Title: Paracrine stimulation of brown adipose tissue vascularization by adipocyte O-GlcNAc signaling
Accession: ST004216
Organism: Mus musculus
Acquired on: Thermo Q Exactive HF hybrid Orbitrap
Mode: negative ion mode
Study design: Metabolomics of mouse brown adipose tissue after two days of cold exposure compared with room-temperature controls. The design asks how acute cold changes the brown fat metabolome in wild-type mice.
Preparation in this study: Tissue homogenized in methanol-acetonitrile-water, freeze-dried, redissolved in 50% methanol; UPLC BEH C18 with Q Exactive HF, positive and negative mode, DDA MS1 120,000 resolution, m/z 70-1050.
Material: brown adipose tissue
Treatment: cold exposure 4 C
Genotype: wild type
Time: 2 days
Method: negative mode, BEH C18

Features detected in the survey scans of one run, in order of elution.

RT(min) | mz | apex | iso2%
3.76 | 130.9923 | 7.3e4 | -
3.79 | 571.7339 | 2.1e4 | -
3.79 | 145.0507 | 1.6e4 | -
3.80 | 161.0457 | 8.9e4 | -
3.80 | 260.0595 | 5.4e4 | -
3.80 | 293.1504 | 1.7e4 | -
3.80 | 101.0244 | 8.4e4 | -
3.80 | 119.9470 | 6.9e4 | -
3.81 | 88.0404 | 3.3e4 | -
3.81 | 124.0074 | 3.2e4 | -
3.82 | 112.9857 | 1.5e5 | -
3.84 | 304.9138 | 2.8e4 | -
3.84 | 314.2084 | 2.1e4 | -
3.85 | 126.9051 | 7.0e4 | -
3.85 | 179.0561 | 1.6e4 | -
3.85 | 287.0704 | 1.4e4 | -
3.85 | 429.1465 | 1.4e4 | -
3.86 | 112.9857 | 1.6e5 | -
3.86 | 243.1236 | 1.9e4 | -
3.86 | 315.0906 | 1.8e4 | -
3.87 | 226.1196 | 5.0e4 | -
3.89 | 335.1684 | 3.7e4 | -
3.89 | 458.2618 | 6.7e4 | -
3.90 | 262.0388 | 2.1e4 | -
3.91 | 455.0972 | 1.7e5 | 3
3.91 | 158.9787 | 1.5e5 | -
3.92 | 260.0595 | 2.5e4 | -
3.92 | 179.0561 | 1.7e4 | -
3.93 | 340.1184 | 1.2e5 | 5
3.93 | 277.1225 | 7.6e4 | -
3.93 | 313.0993 | 5.6e4 | 28
3.93 | 172.0980 | 1.5e5 | -
3.95 | 330.2034 | 5.1e4 | -
3.95 | 437.0866 | 2.8e4 | -
3.95 | 393.1990 | 1.4e4 | -
3.95 | 121.0296 | 2.0e5 | -
3.96 | 101.0244 | 8.5e4 | -
3.96 | 281.1075 | 3.8e4 | -
3.96 | 145.0507 | 1.6e4 | -
3.96 | 800.1482 | 1.6e4 | -
3.97 | 471.1569 | 1.7e4 | -
3.97 | 489.2350 | 1.4e4 | -
3.98 | 201.1132 | 3.9e4 | -
3.99 | 145.0871 | 8.8e4 | -
3.99 | 218.0821 | 1.6e4 | -
4.00 | 529.2984 | 1.8e4 | -
4.00 | 102.9568 | 3.0e4 | -
4.01 | 145.0507 | 1.6e4 | -
4.02 | 259.1119 | 1.6e4 | -
4.02 | 143.9157 | 4.1e4 | -
4.03 | 126.9051 | 5.3e4 | -
4.03 | 182.0460 | 2.4e4 | -
4.03 | 357.1567 | 1.8e4 | -
4.03 | 179.0561 | 1.6e4 | -
4.04 | 158.9786 | 1.5e5 | -
4.04 | 327.1350 | 1.8e4 | -
4.05 | 236.0927 | 5.6e4 | -
4.05 | 145.0507 | 1.5e4 | -
4.06 | 161.0457 | 9.3e4 | -
4.06 | 187.0071 | 6.8e4 | -
4.06 | 172.0978 | 4.8e4 | -
4.06 | 587.3050 | 2.3e4 | -
4.06 | 357.2142 | 2.2e4 | -
4.07 | 157.0871 | 3.6e4 | -
4.07 | 213.1132 | 1.6e4 | -
4.07 | 733.3471 | 1.4e4 | -
4.08 | 158.9786 | 1.4e5 | -
4.08 | 122.0248 | 1.4e5 | -
4.08 | 260.1037 | 6.1e4 | -
4.08 | 269.1340 | 1.7e4 | -
4.09 | 318.1458 | 7.0e4 | -
4.09 | 177.0718 | 4.2e4 | -
4.09 | 263.1398 | 2.9e4 | -
4.11 | 173.1014 | 9.4e4 | -
4.11 | 257.0753 | 3.3e4 | -
4.11 | 240.0852 | 2.3e4 | -
4.11 | 74.0247 | 1.4e4 | -
4.11 | 179.0561 | 1.6e4 | -
4.12 | 100.9336 | 3.4e4 | -
4.13 | 101.0244 | 8.4e4 | -
4.14 | 687.8525 | 2.4e4 | -
4.16 | 212.9791 | 3.4e5 | -
4.16 | 101.0244 | 8.3e4 | -
4.19 | 297.9566 | 2.8e4 | -
4.19 | 442.2668 | 1.7e4 | -
4.19 | 130.9923 | 7.3e4 | -
4.19 | 206.0822 | 1.4e4 | -
4.20 | 112.9857 | 1.9e5 | -
4.21 | 158.9787 | 1.5e5 | -
4.24 | 134.0473 | 7.4e4 | -
4.24 | 332.0589 | 4.3e4 | 40
4.24 | 359.0778 | 2.5e4 | -
4.25 | 342.0878 | 2.0e5 | 4
4.25 | 371.2299 | 5.3e4 | -
4.25 | 200.1292 | 5.1e4 | -
4.25 | 296.0821 | 2.8e4 | -
4.26 | 101.0244 | 8.3e4 | -
4.26 | 327.1349 | 1.8e4 | -
4.26 | 145.0507 | 1.8e4 | -
4.26 | 434.2254 | 1.5e4 | -
4.27 | 431.2332 | 1.5e4 | -
4.27 | 112.9857 | 1.9e5 | -
4.27 | 103.0401 | 6.1e4 | -
4.27 | 784.1537 | 2.6e4 | -
4.28 | 222.0804 | 1.4e4 | -
4.29 | 101.0244 | 9.1e4 | -
4.29 | 358.1982 | 6.1e4 | -
4.29 | 126.9051 | 5.5e4 | -
4.29 | 359.1246 | 1.3e4 | -
4.31 | 112.9857 | 2.0e5 | -
4.31 | 161.0457 | 9.2e4 | -
4.31 | 263.1398 | 1.7e4 | -
4.31 | 372.2139 | 2.3e4 | -
4.32 | 326.2084 | 1.5e4 | -
4.33 | 250.1083 | 3.4e4 | -
4.33 | 99.9258 | 2.8e4 | -
4.34 | 129.9759 | 8.7e4 | -
4.34 | 243.1712 | 4.4e4 | -
4.34 | 151.0401 | 1.6e4 | -
4.35 | 288.9362 | 2.9e4 | -
4.37 | 112.9857 | 2.2e5 | -
4.37 | 101.0244 | 8.6e4 | -
4.38 | 146.9615 | 5.4e4 | -
4.38 | 236.0960 | 4.3e4 | -
4.40 | 633.2051 | 3.6e4 | -
4.40 | 530.7136 | 2.1e4 | -
4.40 | 102.9568 | 4.0e4 | -
4.41 | 119.9470 | 8.5e4 | -
4.41 | 182.9886 | 2.4e4 | -
4.41 | 163.0766 | 1.6e4 | -
4.41 | 99.0087 | 1.5e4 | -
4.42 | 204.0666 | 6.1e4 | -
4.42 | 94.0298 | 2.1e4 | -
4.42 | 747.3260 | 1.4e4 | -
4.43 | 274.1116 | 1.6e4 | -
4.45 | 285.0799 | 1.2e5 | 5
4.45 | 191.9463 | 5.7e4 | -
4.45 | 145.0507 | 1.7e4 | -
4.47 | 411.1077 | 3.5e5 | 27
4.47 | 255.0886 | 2.8e5 | -
4.47 | 375.1310 | 2.8e5 | -
4.47 | 135.0453 | 3.4e4 | -
4.48 | 161.0457 | 9.2e4 | -
4.48 | 358.1983 | 6.6e4 | -
4.48 | 143.0715 | 2.7e4 | -
4.51 | 119.9470 | 7.5e4 | -
4.51 | 184.0979 | 3.6e4 | -
4.53 | 329.1063 | 3.4e4 | -
4.55 | 436.1109 | 4.3e4 | -
4.55 | 409.0920 | 2.9e4 | 30
4.56 | 243.1712 | 6.9e4 | -
4.58 | 161.0456 | 8.9e4 | -
4.58 | 126.9051 | 4.9e4 | -
4.58 | 250.1082 | 3.7e4 | -
4.59 | 146.9615 | 5.3e4 | -
4.60 | 161.0457 | 9.4e4 | -
4.61 | 179.0561 | 1.7e4 | -
4.61 | 417.1190 | 1.6e4 | -
4.62 | 307.1621 | 2.4e4 | -
4.62 | 290.1718 | 1.9e4 | -
4.62 | 280.1431 | 1.5e4 | -
4.63 | 150.0561 | 2.1e4 | -
4.63 | 129.9758 | 1.1e5 | -
4.63 | 171.1028 | 6.9e4 | -
4.63 | 145.0507 | 1.7e4 | -
4.64 | 158.9787 | 1.5e5 | -
4.64 | 126.9051 | 4.6e4 | -
4.64 | 164.9274 | 3.7e4 | -
4.65 | 119.9470 | 9.3e4 | -
4.65 | 101.0244 | 8.5e4 | -
4.65 | 194.0458 | 7.1e4 | -
4.67 | 167.0350 | 1.9e4 | -
4.67 | 259.9546 | 1.4e4 | -
4.68 | 158.9786 | 1.4e5 | -
4.68 | 129.9759 | 1.1e5 | -
4.68 | 146.9615 | 5.3e4 | -
4.68 | 212.1292 | 2.9e4 | -
4.68 | 208.9849 | 1.3e4 | -
4.68 | 179.0875 | 4.5e4 | -
4.68 | 447.0931 | 4.1e4 | -
4.69 | 75.0087 | 9.4e4 | -
4.69 | 179.0561 | 1.4e4 | -
4.70 | 161.0456 | 9.4e4 | -
4.70 | 173.1184 | 1.4e4 | -
4.71 | 145.0507 | 1.9e4 | -
4.72 | 174.0561 | 2.8e4 | -
4.74 | 75.0087 | 9.4e4 | -
4.76 | 112.9858 | 2.3e5 | -
4.76 | 273.1276 | 1.5e5 | 4
4.76 | 126.9051 | 4.8e4 | -
4.79 | 818.9009 | 1.5e4 | -
4.80 | 129.9758 | 1.1e5 | -
4.81 | 100.9336 | 5.0e4 | -
4.81 | 145.0507 | 1.9e4 | -
4.82 | 158.9786 | 1.5e5 | -
4.82 | 103.0401 | 5.2e4 | -
4.83 | 101.0244 | 8.3e4 | -
4.84 | 126.9051 | 5.1e4 | -
4.85 | 161.0457 | 9.9e4 | -
4.85 | 432.2099 | 5.7e4 | -
